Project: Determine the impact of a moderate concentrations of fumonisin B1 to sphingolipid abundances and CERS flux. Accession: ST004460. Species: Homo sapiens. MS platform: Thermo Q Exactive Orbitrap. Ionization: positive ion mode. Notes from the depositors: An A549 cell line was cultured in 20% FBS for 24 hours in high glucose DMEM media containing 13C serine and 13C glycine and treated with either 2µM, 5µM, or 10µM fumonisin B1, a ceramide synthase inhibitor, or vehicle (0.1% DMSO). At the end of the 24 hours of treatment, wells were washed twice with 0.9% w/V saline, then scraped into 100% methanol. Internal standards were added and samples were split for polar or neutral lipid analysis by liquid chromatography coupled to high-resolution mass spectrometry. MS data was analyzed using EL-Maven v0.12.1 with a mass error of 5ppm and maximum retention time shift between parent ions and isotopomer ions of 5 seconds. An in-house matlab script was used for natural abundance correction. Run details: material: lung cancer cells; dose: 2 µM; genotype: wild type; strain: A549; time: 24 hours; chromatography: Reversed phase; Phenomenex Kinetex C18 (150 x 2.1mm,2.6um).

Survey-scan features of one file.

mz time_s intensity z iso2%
849.633 737 1.8e6 - -
706.567 737 1.2e6 1 -
1490.189 737 1.2e6 1 -
884.615 737 1.1e6 1 -
784.561 737 1.0e6 - -
808.622 737 8.1e5 1 -
846.621 737 5.7e5 - -
835.488 737 5.0e5 - -
949.805 737 5.0e5 - -
489.415 737 4.1e5 - -
1221.347 738 6.3e5 1 64
1220.346 738 4.9e5 - -
1608.227 738 4.4e5 - -
662.617 738 4.3e5 - -
563.540 738 9.6e5 - -
780.552 738 7.3e5 - -
1546.219 738 7.0e5 1 -
564.543 738 6.6e5 - -
1498.964 738 5.1e5 - -
1625.230 738 4.4e5 - -
630.554 739 1.5e6 - -
617.551 739 1.1e6 1 -
1465.137 739 5.5e5 - -
1513.985 739 4.9e5 - -
1515.993 739 4.3e5 - -
981.868 739 3.8e5 - -
840.588 739 3.3e5 - -
705.614 739 3.1e5 - -
779.569 739 1.9e6 - -
875.649 739 9.3e5 - -
1478.094 739 7.3e5 1 -
850.572 739 6.3e5 - -
756.635 739 4.9e5 - -
1547.121 739 4.8e5 - -
853.726 739 4.7e5 - -
1517.213 739 4.4e5 - -
321.174 739 3.0e5 - -
635.540 740 1.4e6 1 -
912.649 740 1.3e6 1 26
731.569 740 1.3e6 - -
